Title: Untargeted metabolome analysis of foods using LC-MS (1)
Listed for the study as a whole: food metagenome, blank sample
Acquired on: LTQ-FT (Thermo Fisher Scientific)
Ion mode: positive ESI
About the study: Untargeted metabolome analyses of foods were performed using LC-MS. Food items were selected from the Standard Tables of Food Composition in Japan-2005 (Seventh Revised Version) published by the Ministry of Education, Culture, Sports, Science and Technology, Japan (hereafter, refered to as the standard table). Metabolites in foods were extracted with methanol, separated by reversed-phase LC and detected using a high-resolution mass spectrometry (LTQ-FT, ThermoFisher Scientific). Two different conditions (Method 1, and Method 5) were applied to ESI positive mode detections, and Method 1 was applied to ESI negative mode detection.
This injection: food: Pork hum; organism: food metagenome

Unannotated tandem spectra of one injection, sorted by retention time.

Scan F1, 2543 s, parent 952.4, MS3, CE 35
strong (>30%): 902.4 905.9 925.0 928.5 938.2
medium (5-30%): 500.1 560.9 820.2 844.8 852.4 862.9 878.6 881.7 884.8 888.4 889.4 898.3 906.9 921.7 927.8
weak (<5%): 833.6 933.7

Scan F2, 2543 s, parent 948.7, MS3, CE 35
strong (>30%): 369.4 832.0 859.4 875.3 881.0 899.2 905.8 910.0 929.3 931.1 938.3
medium (5-30%): 427.8 518.2 810.3 827.0 844.7 919.4
weak (<5%): 625.6 830.6 908.5

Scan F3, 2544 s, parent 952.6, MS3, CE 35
strong (>30%): 905.9 925.3 929.0 938.7
medium (5-30%): 845.5 856.6 859.7 882.5 885.1 886.9 888.6 892.0 897.4 898.8 903.0 909.2 919.2 930.1
weak (<5%): 816.2 850.1 857.4 926.0

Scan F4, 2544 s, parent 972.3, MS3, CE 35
strong (>30%): 905.7 925.8 932.9 948.5
medium (5-30%): 726.5 845.5 925.1 930.5 938.2 941.6 944.5 949.2 952.8
weak (<5%): 554.5 729.3

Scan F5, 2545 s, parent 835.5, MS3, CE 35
strong (>30%): 719.2 722.6 762.7 818.1 826.5
medium (5-30%): 362.3 455.3 589.1 641.1 655.0 696.5 705.2 710.6 713.9 728.5 735.4 736.3 742.4 744.5 745.1 753.5 827.2

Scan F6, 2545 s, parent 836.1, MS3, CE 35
strong (>30%): 599.0 718.9 753.8 762.8 817.9 826.5
medium (5-30%): 362.3 455.3 646.4 654.8 696.5 704.4 710.8 719.6 722.4 736.5 744.7 745.5 805.4 809.7 815.5 827.2

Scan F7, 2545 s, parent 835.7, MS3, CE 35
strong (>30%): 589.7 641.0 719.1 762.7 818.0 826.5
medium (5-30%): 258.4 356.3 362.4 455.3 475.9 597.0 598.7 646.1 654.9 696.3 710.4 722.4 744.5 808.6 813.6 820.4

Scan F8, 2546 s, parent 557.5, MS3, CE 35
strong (>30%): 488.0 508.3 539.4 545.8 547.2
medium (5-30%): 227.2 259.5 296.1 356.2 394.4 411.0 417.6 427.4 453.4 455.3 467.8 475.6 479.9 489.4 527.8 534.9 542.7

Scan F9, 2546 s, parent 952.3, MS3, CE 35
strong (>30%): 783.7 902.4 905.7 921.3 922.0 925.0
weak (<5%): 633.6 899.5

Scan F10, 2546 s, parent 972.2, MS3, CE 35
strong (>30%): 555.8 753.6

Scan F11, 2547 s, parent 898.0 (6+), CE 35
strong (>30%): 856.4 859.6 925.1 948.8 952.4 972.2 1893.5 1912.2 1928.3 1973.0 1988.6 1994.8
medium (5-30%): 836.5 875.0 968.5 1105.0 1884.9 1935.4 1941.4 1946.5 1948.0 1990.5

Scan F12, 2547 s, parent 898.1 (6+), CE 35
strong (>30%): 856.6 859.6 948.8 952.4 972.3 1957.5 1976.5 1982.4 1990.0
medium (5-30%): 607.2 817.8 830.5 836.8 925.1 928.6 968.7 981.4 1127.9 1953.3 1964.6 1978.8 1992.6

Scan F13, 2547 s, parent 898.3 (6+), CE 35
strong (>30%): 856.6 859.5 925.1 949.0 952.5 972.4
medium (5-30%): 508.2 607.3 837.0 875.3 886.4 968.7 1031.3 1152.7 1904.9 1937.5 1965.1 1967.3 1973.3 1992.9 1995.8 1998.1

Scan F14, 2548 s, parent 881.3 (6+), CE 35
strong (>30%): 842.8 932.3 952.1 1951.1 1976.7 1978.2 1993.6 1999.5
medium (5-30%): 839.6 856.5 906.0 925.6 928.7 932.9 1011.2 1165.1 1952.0 1972.7 1979.9 1980.9 1984.0 1996.7

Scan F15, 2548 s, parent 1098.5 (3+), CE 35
strong (>30%): 1943.6 1946.9 1965.5 1978.0 1990.5
medium (5-30%): 1067.7 1855.5 1892.8 1941.5 1954.6 1960.3 1961.9 1963.0 1964.7 1966.2 1968.8 1971.6 1974.9 1982.4 1989.8 1991.2 1999.4

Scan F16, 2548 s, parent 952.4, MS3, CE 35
strong (>30%): 845.9 905.9 924.8 938.1
medium (5-30%): 659.4 755.9 760.6 845.2 910.6 933.9
weak (<5%): 517.2 919.7

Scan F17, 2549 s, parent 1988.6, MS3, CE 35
strong (>30%): 1972.0
medium (5-30%): 1937.9 1941.9 1946.4 1947.1 1955.6 1973.2 1986.2 1987.0
weak (<5%): 1914.7 1916.3 1932.5 1954.9 1965.6 1970.0 1974.5 1984.2

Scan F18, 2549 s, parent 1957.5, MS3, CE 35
strong (>30%): 1909.4 1920.2
medium (5-30%): 1848.2 1865.3 1873.0 1885.3 1899.1 1908.2 1912.7 1918.9 1922.0 1923.2 1925.7 1926.4 1927.6 1939.0 1950.0 1951.1 1951.9 1953.9 1954.7
weak (<5%): 1952.8

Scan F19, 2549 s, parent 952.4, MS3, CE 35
strong (>30%): 884.9 905.9 925.3
medium (5-30%): 426.1 496.4 629.1 711.4 819.9 832.3 845.3 853.0 856.8 865.6 888.9 902.4 923.0 929.0 930.1 930.7
weak (<5%): 780.0 875.1 886.9

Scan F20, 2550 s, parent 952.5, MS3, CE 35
strong (>30%): 902.4 925.1 928.6 932.1 938.2
medium (5-30%): 526.1 731.6 816.5 856.7 883.5 898.5 905.6 906.3 907.7 909.3 919.8 926.5
weak (<5%): 439.2 741.0 751.6 929.6 930.4

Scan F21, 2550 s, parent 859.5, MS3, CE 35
strong (>30%): 380.5 395.3 748.1 818.1 819.0 820.0 820.9 834.0
medium (5-30%): 396.6 488.3 496.9 736.5 737.6

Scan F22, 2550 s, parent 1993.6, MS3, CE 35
strong (>30%): 1844.9 1892.8 1937.6 1944.7 1945.7 1981.6 1983.8 1990.4
medium (5-30%): 1881.8 1906.1 1911.1 1914.0 1916.5 1923.1 1923.9 1943.4 1956.8 1958.6 1961.6 1968.1 1976.0 1986.1

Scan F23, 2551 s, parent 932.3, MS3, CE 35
strong (>30%): 885.1 898.9 902.5 906.2
medium (5-30%): 698.7 792.3 816.0 842.2 846.0 856.8 888.5 908.5 917.9 921.7
weak (<5%): 266.0 583.5 819.7 839.7 903.7

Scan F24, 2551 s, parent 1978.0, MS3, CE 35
strong (>30%): 1967.2
medium (5-30%): 1851.1 1864.4 1867.7 1869.4 1894.2 1907.4 1917.1 1926.1 1931.7 1935.6 1937.6 1938.6 1941.0 1942.1 1957.2 1962.8 1969.1 1971.2 1973.2
weak (<5%): 1915.7 1932.8

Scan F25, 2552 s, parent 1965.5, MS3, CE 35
strong (>30%): 1859.9 1865.3 1891.8 1903.0
medium (5-30%): 1787.1 1838.0 1861.2 1905.9 1908.6 1909.6 1917.2 1918.2 1920.9 1928.4 1939.5 1950.4 1965.2
weak (<5%): 1869.7 1896.3 1936.7 1943.5 1949.0

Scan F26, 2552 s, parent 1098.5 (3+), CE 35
strong (>30%): 1948.3 1980.1 1981.3 1985.6
medium (5-30%): 1054.3 1060.2 1590.0 1861.6 1891.0 1902.4 1906.6 1930.9 1963.4 1966.1 1967.9 1977.9 1995.4 1997.3 1998.1
weak (<5%): 1926.0 1955.4 1993.7

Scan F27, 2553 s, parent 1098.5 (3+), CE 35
strong (>30%): 1870.6 1921.6 1950.5 1951.2 1960.4 1966.9 1973.7 1987.5 1988.7 1991.0 1994.3
medium (5-30%): 1054.4 1060.4 1590.3 1894.0 1944.3 1955.8 1959.1 1967.9 1982.7 1986.5 1999.1

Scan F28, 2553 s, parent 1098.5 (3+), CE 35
strong (>30%): 1054.5 1060.5 1590.3 1924.8 1952.2 1962.7 1967.5 1998.3
medium (5-30%): 1010.8 1048.6 1524.7 1581.7 1780.0 1896.2 1906.8 1923.6 1931.6 1961.2 1968.4 1971.8 1982.9 1992.1

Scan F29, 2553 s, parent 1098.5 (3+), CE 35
strong (>30%): 1948.8 1982.1 1985.8 1991.3 1996.4
medium (5-30%): 1907.3 1938.4 1943.2 1958.6 1959.8 1961.7 1962.3 1966.8 1971.5 1972.2 1973.5 1977.9 1978.6 1981.3 1984.7 1988.1 2000.0

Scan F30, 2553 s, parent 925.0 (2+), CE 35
strong (>30%): 858.4 867.5 1373.7
medium (5-30%): 708.0 805.9 815.0 823.9 835.9 849.6 907.3 909.7 1173.7 1488.8 1646.9 1796.3
weak (<5%): 361.2 458.3 853.5 906.6 985.2 1242.5 1824.3

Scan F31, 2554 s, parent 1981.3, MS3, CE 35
strong (>30%): 1889.1 1949.4 1962.2 1969.0 1972.0 1973.1 1973.8
medium (5-30%): 1660.8 1755.2 1805.3 1888.1 1893.9 1911.6 1933.5 1942.0 1943.7 1950.8 1958.0 1964.0 1968.3 1970.2 1979.0

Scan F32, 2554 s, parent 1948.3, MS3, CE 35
strong (>30%): 1904.4 1943.8
medium (5-30%): 1763.0 1769.8 1908.2 1928.3 1929.2
weak (<5%): 1816.2 1838.5 1846.6 1868.7 1869.4 1877.5 1902.2 1903.0 1909.3 1917.1 1925.7

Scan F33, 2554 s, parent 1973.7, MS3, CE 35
strong (>30%): 1858.8 1874.7 1952.3
medium (5-30%): 1801.2 1810.9 1865.6 1873.4 1876.6 1878.6 1888.7 1900.8 1913.2 1918.2 1929.9 1934.9 1943.6 1947.6 1958.4 1959.4 1965.5 1969.8
weak (<5%): 1885.7

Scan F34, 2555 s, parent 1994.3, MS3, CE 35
strong (>30%): 1943.5 1956.5 1965.8 1968.1 1992.2
medium (5-30%): 1860.1 1873.8 1878.6 1886.0 1887.4 1899.5 1919.0 1919.7 1929.8 1933.6 1951.7 1954.0 1964.0 1976.5 1979.6 1985.6 1991.4

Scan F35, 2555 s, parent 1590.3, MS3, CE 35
strong (>30%): 823.9 1279.0 1374.8 1446.7 1557.7 1571.4
medium (5-30%): 949.3 1084.9 1568.9

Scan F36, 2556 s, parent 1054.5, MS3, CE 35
strong (>30%): 735.5 809.8 949.5 978.1 999.1 1001.9 1004.8 1010.6 1011.7 1019.2 1025.1 1029.2
medium (5-30%): 462.5 596.1 660.4 662.3 726.8 847.7 942.4 984.3 1009.5 1036.7

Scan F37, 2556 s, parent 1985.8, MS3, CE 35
strong (>30%): 1918.6 1920.0 1933.1 1958.0 1959.3 1979.7 1983.2 1984.3
medium (5-30%): 1819.5 1874.1 1897.7 1903.1 1927.1 1937.9 1941.6 1945.7 1947.0 1952.6 1963.6 1966.1 1977.0 1982.3

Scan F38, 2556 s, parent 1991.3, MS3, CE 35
strong (>30%): 1913.4 1928.0 1939.6 1950.5 1956.7 1986.3 1987.2
medium (5-30%): 1811.3 1849.7 1858.1 1863.2 1903.6 1912.4 1922.0 1936.0 1940.8 1965.6 1968.9 1972.2 1973.9 1981.0 1983.0

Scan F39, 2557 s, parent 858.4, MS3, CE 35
strong (>30%): 650.5 742.5 749.3 751.7 794.6 809.0 840.5 844.5
medium (5-30%): 454.4 585.6 642.5 676.7 686.0 737.5 767.5 770.6 783.9 790.9 792.0 801.0 831.7 832.3

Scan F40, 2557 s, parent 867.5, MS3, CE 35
strong (>30%): 589.7 640.2 710.0 722.1 742.5 788.3 792.8 796.0 808.9 816.4 849.6
medium (5-30%): 471.4 539.7 717.0 718.6 733.3 735.2 751.8 767.4 815.1 834.5 852.4

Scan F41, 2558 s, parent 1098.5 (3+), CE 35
strong (>30%): 1892.0 1912.8 1944.9 1977.7 1983.8
medium (5-30%): 1054.1 1589.7 1851.2 1899.9 1937.7 1939.3 1940.5 1949.7 1956.8 1959.7 1962.9 1968.8 1973.0 1981.0 1982.2 1989.3 1995.3

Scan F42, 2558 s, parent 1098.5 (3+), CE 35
strong (>30%): 1054.2 1060.4 1590.0 1957.6 1973.7 1987.9 1996.9
medium (5-30%): 1016.8 1159.4 1515.3 1524.2 1853.6 1895.9 1900.1 1909.4 1919.7 1925.1 1962.5 1971.7 1972.8 1995.7 1997.6

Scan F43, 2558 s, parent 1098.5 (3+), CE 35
strong (>30%): 1054.5 1060.4 1590.3 1971.8 1999.0
medium (5-30%): 1004.8 1010.7 1048.6 1524.6 1581.5 1834.8 1926.5 1968.0 1989.6 1996.9 1997.5 2000.0
weak (<5%): 1051.1 1124.6 1966.0 1992.9 1993.6

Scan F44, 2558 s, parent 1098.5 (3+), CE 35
strong (>30%): 1922.3 1949.8 1956.6 1962.1 1962.8 1970.5 1974.1 1980.3 1982.9 1985.0 1992.2
medium (5-30%): 1179.8 1888.2 1923.3 1926.1 1957.8 1959.4 1965.0 1966.8 1976.7 1989.3 1998.8

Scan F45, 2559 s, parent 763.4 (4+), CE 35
strong (>30%): 730.8 1896.0 1945.9 1974.0 1979.9 1989.5 1998.8 1999.5
medium (5-30%): 702.4 808.4 936.2 1933.5 1934.4 1935.8 1936.4 1946.9 1973.4 1986.5 1990.8 1993.1 1995.0 1996.2

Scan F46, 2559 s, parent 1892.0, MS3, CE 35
strong (>30%): 1804.1 1844.7 1891.7
medium (5-30%): 1303.0 1768.9 1782.1 1810.3 1835.6 1836.5 1854.9 1856.4 1879.8 1882.8 1887.6
weak (<5%): 1751.7 1760.9 1772.7 1800.3 1846.5 1847.8 1857.6 1865.6

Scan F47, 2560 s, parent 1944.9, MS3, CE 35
strong (>30%): 1886.0 1924.7
medium (5-30%): 1855.3 1858.3 1862.2 1863.1 1871.0 1878.7 1882.1 1898.1 1910.0 1915.7 1932.0 1933.1 1942.0
weak (<5%): 1729.4 1802.1 1854.0 1901.4 1906.8 1920.3 1942.7

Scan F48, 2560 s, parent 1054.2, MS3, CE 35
strong (>30%): 1004.6 1006.6
medium (5-30%): 928.1

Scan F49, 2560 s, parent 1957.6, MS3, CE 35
strong (>30%): 1897.8 1904.7
medium (5-30%): 1807.4 1818.3 1867.9 1881.0 1911.7 1921.5 1926.7 1941.7 1944.5 1945.7 1946.9 1954.7
weak (<5%): 917.1 1793.9 1797.1 1886.6 1908.3 1910.2 1912.9 1930.4

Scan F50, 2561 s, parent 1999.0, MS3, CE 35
strong (>30%): 1850.7 1939.6 1942.0 1947.1 1957.0
medium (5-30%): 1895.8 1901.8 1903.4 1926.6 1928.2 1931.6 1932.6 1960.2 1971.7 1976.1 1981.1 1982.4 1983.5 1987.2 1992.6 1995.9 1997.3

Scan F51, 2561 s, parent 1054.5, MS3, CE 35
strong (>30%): 660.7 670.3 797.1 899.1 950.2 976.3 978.5 1021.7 1040.1
medium (5-30%): 790.1 791.8 837.9 921.6 973.8 974.7 1007.4

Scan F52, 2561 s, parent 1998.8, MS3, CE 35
strong (>30%): 1987.4 1999.1
medium (5-30%): 1871.5 1913.5 1914.7 1920.0 1934.1 1943.0 1952.4 1954.1 1955.5 1967.8 1969.0 1970.4 1974.3 1976.8 1977.8 1979.3 1981.2 1982.2 1989.3
weak (<5%): 1983.2

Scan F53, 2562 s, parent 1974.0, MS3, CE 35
strong (>30%): 1863.2 1883.4 1911.3 1926.1 1928.8 1958.6 1963.0 1964.3 1967.6 1972.3
medium (5-30%): 1871.0 1888.6 1893.2 1904.7 1908.2 1924.9 1934.5 1938.2 1943.2 1946.2 1950.5 1954.9

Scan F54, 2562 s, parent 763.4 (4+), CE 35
strong (>30%): 730.7 936.4 1959.7
medium (5-30%): 665.7 702.4 703.3 705.4 751.0 851.1 863.6 871.5 887.2 892.2 896.6 974.0 1858.6 1935.7 1939.5 1958.6 1971.7 1986.7 1994.1

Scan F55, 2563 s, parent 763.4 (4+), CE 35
strong (>30%): 730.8 936.4
medium (5-30%): 665.8 702.5 851.1 863.7 887.5 974.2 1884.5 1903.0 1997.8
weak (<5%): 705.8 715.0 731.9 751.0 821.0 1195.6 1930.6 1941.3 1944.1 1946.6 1988.8

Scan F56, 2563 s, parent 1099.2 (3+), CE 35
strong (>30%): 1842.1 1900.1 1913.3 1933.9 1954.7 1963.3 1978.9 1982.5 1988.6 1994.9
medium (5-30%): 1075.1 1157.9 1168.5 1248.7 1388.2 1862.5 1883.3 1887.7 1924.6 1941.8 1957.4 1997.0

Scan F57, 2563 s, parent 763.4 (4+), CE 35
strong (>30%): 730.7 1982.2 1984.7 1988.7
medium (5-30%): 741.2 850.4 851.1 887.3 917.0 936.2 1782.9 1911.1 1913.1 1933.5 1940.9 1958.9 1960.5 1977.1 1987.4 1990.5 1996.8 1999.5

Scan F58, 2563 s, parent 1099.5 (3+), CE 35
strong (>30%): 1054.5 1060.7 1590.3 1872.2 1910.0 1933.0 1956.1 1966.0 1981.7 1982.8 1986.9 1994.2
medium (5-30%): 1394.1 1890.4 1907.6 1935.3 1949.8 1957.2 1964.4 1972.2 1984.2 1989.5

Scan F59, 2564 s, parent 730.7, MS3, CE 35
strong (>30%): 702.5
medium (5-30%): 229.2 648.1 671.8
weak (<5%): 232.3 705.8

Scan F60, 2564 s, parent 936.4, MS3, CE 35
strong (>30%): 494.1 668.0 692.5 804.7 839.7 871.3 899.6 909.9 911.1 912.5 918.4
medium (5-30%): 524.5 591.5 628.3 649.0 669.0 720.4 831.9 854.5 914.3

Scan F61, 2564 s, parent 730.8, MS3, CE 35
strong (>30%): 648.2 665.8 702.5
medium (5-30%): 644.5 649.8 671.5 692.2 706.1 707.0 713.3
weak (<5%): 623.3 627.6 643.7 682.6 709.7

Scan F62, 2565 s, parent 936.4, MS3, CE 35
strong (>30%): 570.3 576.1 614.0 777.8 816.5 839.3 854.7 855.9 864.8 897.6 899.2 918.6
medium (5-30%): 532.2 560.8 642.3 643.3 706.3 784.6 826.5 832.9 880.0 914.2

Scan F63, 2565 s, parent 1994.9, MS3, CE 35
strong (>30%): 1768.2 1895.8 1938.4 1940.3 1956.1 1975.7 1976.9 1984.5 1986.8
medium (5-30%): 1882.9 1936.8 1949.3 1959.1 1963.3 1968.2 1972.2 1982.5 1988.2 1989.2 1990.7 1991.5 1994.9
